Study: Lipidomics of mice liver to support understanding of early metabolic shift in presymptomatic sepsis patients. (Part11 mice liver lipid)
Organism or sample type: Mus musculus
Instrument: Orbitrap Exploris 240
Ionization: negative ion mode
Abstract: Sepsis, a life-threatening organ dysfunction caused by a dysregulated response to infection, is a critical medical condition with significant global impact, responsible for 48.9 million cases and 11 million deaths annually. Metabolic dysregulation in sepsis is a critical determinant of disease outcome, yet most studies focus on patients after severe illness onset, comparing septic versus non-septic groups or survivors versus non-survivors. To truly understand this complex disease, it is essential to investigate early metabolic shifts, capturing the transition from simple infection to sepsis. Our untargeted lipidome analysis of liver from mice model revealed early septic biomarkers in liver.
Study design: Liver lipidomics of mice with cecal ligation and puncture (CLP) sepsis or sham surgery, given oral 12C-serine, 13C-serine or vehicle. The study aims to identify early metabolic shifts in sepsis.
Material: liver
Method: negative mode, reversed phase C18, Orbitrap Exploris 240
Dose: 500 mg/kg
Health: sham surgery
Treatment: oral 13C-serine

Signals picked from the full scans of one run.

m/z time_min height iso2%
1160.413 8.04 1.4e5 -
1055.095 8.04 1.3e5 -
1100.134 8.04 1.2e5 -
953.443 8.04 1.0e5 -
1063.127 8.04 8.9e4 85
1048.117 8.04 6.8e4 -
389.094 8.04 6.6e4 -
1083.115 8.04 6.4e4 -
1023.433 8.04 6.3e4 -
1099.447 8.04 6.3e4 -
1092.179 8.04 5.9e4 -
1024.437 8.05 2.2e5 -
979.230 8.05 2.1e5 32
461.116 8.05 2.0e5 -
1093.103 8.05 1.9e5 -
1079.112 8.05 1.5e5 -
890.468 8.05 1.1e5 -
909.448 8.05 8.6e4 -
1020.428 8.05 8.3e4 -
1095.100 8.05 8.0e4 -
1030.455 8.06 2.5e5 -
849.495 8.06 2.0e5 -
916.471 8.06 1.2e5 -
1046.429 8.06 8.7e4 -
827.518 8.06 7.4e4 -
741.160 8.06 6.8e4 -
911.466 8.06 6.7e4 -
579.070 8.06 6.6e4 -
1039.130 8.06 6.2e4 -
1008.461 8.06 6.0e4 -
315.075 8.07 2.9e5 -
848.485 8.07 2.0e5 -
926.499 8.07 1.8e5 25
968.485 8.07 1.5e5 -
952.437 8.07 1.3e5 -
1098.443 8.07 1.2e5 -
388.097 8.07 1.1e5 -
968.422 8.07 1.1e5 -
978.441 8.07 1.1e5 -
848.543 8.07 8.6e4 -
994.486 8.07 7.7e4 -
1154.394 8.07 7.0e4 -
984.457 8.07 6.7e4 -
1049.114 8.07 6.1e4 -
1036.408 8.07 5.9e4 -
862.490 8.09 2.6e5 24
776.522 8.09 2.4e5 -
946.492 8.09 1.1e5 -
906.450 8.09 8.1e4 -
1228.400 8.09 7.4e4 -
958.453 8.09 6.8e4 -
982.444 8.09 6.3e4 -
840.576 8.10 3.3e5 22
822.481 8.10 3.1e5 46
773.533 8.10 2.7e5 18
927.561 8.10 1.6e5 -
306.937 8.10 1.5e5 -
878.505 8.10 1.4e5 -
1025.442 8.10 1.1e5 -
933.578 8.10 1.0e5 -
1093.430 8.10 8.8e4 -
946.440 8.10 7.9e4 -
507.121 8.10 7.8e4 -
1014.476 8.10 6.1e4 -
865.590 8.11 2.4e5 29
898.504 8.11 1.2e5 -
260.932 8.11 6.8e4 -
1062.473 8.11 5.9e4 -
932.105 8.12 1.8e5 -
910.453 8.12 6.7e4 -
796.597 8.13 1.8e5 -
899.183 8.13 1.4e5 -
862.597 8.13 9.8e4 -
922.077 8.13 8.0e4 -
935.104 8.13 6.7e4 -
896.184 8.14 3.0e5 73
815.178 8.14 1.6e5 81
892.172 8.14 1.0e5 63
995.549 8.14 7.7e4 -
903.152 8.15 3.2e5 69
1480.038 8.15 1.0e5 61
653.089 8.15 6.8e4 -
787.575 8.15 6.6e4 -
856.597 8.15 6.3e4 -
862.441 8.15 6.3e4 -
897.484 8.16 6.9e4 -
903.428 8.16 6.7e4 -
859.186 8.16 6.1e4 93
873.161 8.17 3.4e5 25
812.475 8.17 2.0e5 -
834.450 8.17 1.3e5 -
512.166 8.17 1.2e5 -
521.082 8.17 1.0e5 -
1043.416 8.17 8.3e4 -
874.477 8.17 7.3e4 -
922.576 8.17 6.4e4 -
970.415 8.17 6.2e4 -
859.435 8.17 5.9e4 -
788.523 8.18 2.6e5 -
567.088 8.18 2.2e5 35
